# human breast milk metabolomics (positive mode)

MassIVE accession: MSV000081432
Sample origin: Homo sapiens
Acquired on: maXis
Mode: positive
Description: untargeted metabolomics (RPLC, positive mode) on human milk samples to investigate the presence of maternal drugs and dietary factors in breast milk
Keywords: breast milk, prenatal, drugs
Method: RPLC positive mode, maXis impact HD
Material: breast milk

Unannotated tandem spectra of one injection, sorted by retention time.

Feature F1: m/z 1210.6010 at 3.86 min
183.148, 44 | 187.115, 16 | 189.124, 14 | 197.805, 15 | 216.088, 16 | 252.136, 14 | 286.174, 100 | 287.176, 31 | 305.192, 14 | 310.230, 15 | 385.244, 21 | 401.244, 35 | 533.226, 15 | 660.314, 17 | 686.481, 20 | 731.846, 15 | 751.873, 14 | 804.382, 15 | 808.862, 15 | 861.216, 22 | 952.426, 20 | 953.033, 14 | 953.451, 17 | 976.545, 18 | 1000.286, 15 | 1009.480, 22 | 1018.528, 16 | 1043.141, 14

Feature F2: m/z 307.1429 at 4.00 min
97.065, 10 | 98.062, 12 | 98.977, 9 | 113.060, 9 | 118.014, 10 | 131.001, 23 | 135.080, 8 | 135.124, 16 | 145.065, 8 | 148.088, 9 | 155.039, 15 | 157.105, 10 | 163.026, 9 | 168.988, 10 | 173.051, 59 | 174.065, 11 | 190.933, 9 | 191.058, 38 | 192.068, 9 | 206.939, 11 | 209.070, 100 | 209.117, 8 | 210.072, 16 | 211.069, 9 | 214.065, 8 | 216.942, 9 | 228.938, 8 | 247.089, 15

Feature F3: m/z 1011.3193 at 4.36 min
169.097, 64 | 169.132, 48 | 186.120, 25 | 197.126, 43 | 198.126, 38 | 199.144, 27 | 205.095, 49 | 226.120, 100 | 268.164, 76 | 297.151, 25 | 299.208, 21 | 318.184, 44 | 340.165, 29 | 341.197, 21 | 367.232, 51 | 410.238, 50 | 411.227, 22 | 425.249, 29 | 453.242, 33 | 480.318, 41 | 566.327, 30 | 567.329, 26 | 572.338, 25 | 776.476, 35 | 883.491, 35 | 884.494, 35 | 889.562, 28 | 925.500, 31

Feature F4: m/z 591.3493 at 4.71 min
77.047, 2 | 91.053, 3 | 105.066, 3 | 117.070, 12 | 118.075, 2 | 122.162, 2 | 148.982, 2 | 155.082, 3 | 172.103, 2 | 172.887, 2 | 179.082, 2 | 191.089, 5 | 205.102, 3 | 232.122, 2 | 233.134, 24 | 234.137, 6 | 275.091, 2 | 277.957, 2 | 278.191, 100 | 278.286, 2 | 279.194, 23 | 280.196, 3 | 297.919, 2 | 377.197, 2 | 402.122, 2 | 418.933, 2 | 544.733, 2 | 570.241, 2

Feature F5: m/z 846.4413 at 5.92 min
103.054, 3 | 105.072, 3 | 107.087, 5 | 107.102, 2 | 110.072, 2 | 111.044, 4 | 119.086, 100 | 120.089, 13 | 129.053, 8 | 133.064, 5 | 135.081, 35 | 136.083, 11 | 145.048, 2 | 147.066, 8 | 153.091, 3 | 214.123, 3 | 226.118, 4 | 281.139, 25 | 282.141, 4 | 295.118, 4 | 415.211, 69 | 416.215, 14 | 432.246, 4 | 433.244, 2 | 437.193, 54 | 438.201, 2 | 439.197, 3 | 802.434, 2

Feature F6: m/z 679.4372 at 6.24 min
129.068, 5 | 152.123, 5 | 166.099, 7 | 191.105, 34 | 192.108, 6 | 195.101, 11 | 207.100, 8 | 209.118, 7 | 217.119, 7 | 221.113, 29 | 261.106, 5 | 263.125, 45 | 285.112, 5 | 333.202, 5 | 334.215, 10 | 347.224, 7 | 349.175, 6 | 350.225, 5 | 351.213, 100 | 352.216, 17 | 353.231, 12 | 355.189, 11 | 361.174, 8 | 361.238, 5 | 365.106, 5 | 369.264, 9 | 373.194, 8 | 593.330, 6

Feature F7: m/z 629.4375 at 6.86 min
247.130, 1 | 315.187, 2 | 317.208, 100 | 318.137, 1 | 318.212, 26 | 319.214, 4 | 321.240, 3 | 333.182, 4 | 333.199, 5 | 335.217, 3 | 336.232, 1 | 337.106, 1 | 337.203, 3 | 339.192, 5 | 351.185, 7 | 369.193, 10 | 370.198, 2

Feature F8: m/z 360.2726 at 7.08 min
95.086, 6 | 105.072, 5 | 109.101, 5 | 116.991, 4 | 117.071, 5 | 119.086, 7 | 121.104, 6 | 125.096, 13 | 135.079, 5 | 149.103, 5 | 151.112, 5 | 152.115, 4 | 153.090, 5 | 157.103, 5 | 161.135, 4 | 229.004, 5 | 237.151, 4 | 239.135, 5 | 241.194, 6 | 243.098, 100 | 244.101, 16 | 247.018, 6 | 257.142, 9 | 271.128, 5 | 275.153, 16 | 276.160, 4 | 277.216, 5 | 293.165, 11

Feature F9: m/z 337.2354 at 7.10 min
95.050, 12 | 116.970, 16 | 118.942, 16 | 126.986, 15 | 140.997, 17 | 146.975, 14 | 158.997, 11 | 165.037, 12 | 205.069, 17 | 207.082, 15 | 221.115, 100 | 222.118, 12 | 235.131, 22 | 249.080, 12 | 251.071, 24 | 252.081, 13 | 253.089, 20 | 255.107, 17 | 257.144, 14 | 269.083, 37 | 271.100, 75 | 272.098, 14 | 273.114, 44 | 275.152, 18 | 289.120, 21 | 291.125, 93 | 292.131, 17 | 309.136, 51

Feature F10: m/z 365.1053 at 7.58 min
86.097, 14 | 107.085, 10 | 154.966, 11 | 158.963, 8 | 163.080, 17 | 164.104, 8 | 166.163, 8 | 169.097, 13 | 172.122, 9 | 179.142, 11 | 194.864, 10 | 199.152, 10 | 243.100, 8 | 295.102, 8 | 297.178, 16 | 305.085, 13 | 305.181, 10 | 307.133, 19 | 308.318, 10 | 308.859, 12 | 323.132, 13 | 324.135, 7 | 326.150, 8 | 327.217, 9 | 347.097, 9 | 360.277, 8 | 363.181, 9 | 365.104, 100

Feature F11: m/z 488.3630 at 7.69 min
101.061, 14 | 131.083, 14 | 132.986, 13 | 165.101, 15 | 189.018, 13 | 189.045, 13 | 189.100, 15 | 217.135, 17 | 241.068, 13 | 243.931, 17 | 261.131, 13 | 275.127, 13 | 279.037, 19 | 295.232, 15 | 299.135, 15 | 301.142, 13 | 302.154, 19 | 305.029, 17 | 333.188, 14 | 350.285, 17 | 352.021, 14 | 355.224, 14 | 390.834, 14 | 393.878, 17 | 440.974, 17 | 455.451, 15 | 457.659, 21 | 488.358, 100

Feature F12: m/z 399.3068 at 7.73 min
116.972, 5 | 119.086, 6 | 124.087, 6 | 136.993, 5 | 144.004, 6 | 156.999, 5 | 157.079, 6 | 159.018, 5 | 169.948, 5 | 172.098, 5 | 172.137, 5 | 180.146, 6 | 198.998, 7 | 203.178, 9 | 210.905, 5 | 236.127, 6 | 271.204, 5 | 283.201, 6 | 285.087, 5 | 303.119, 6 | 311.297, 9 | 348.293, 5 | 359.218, 5 | 360.775, 5 | 370.272, 5 | 375.990, 5 | 379.312, 5 | 399.307, 100
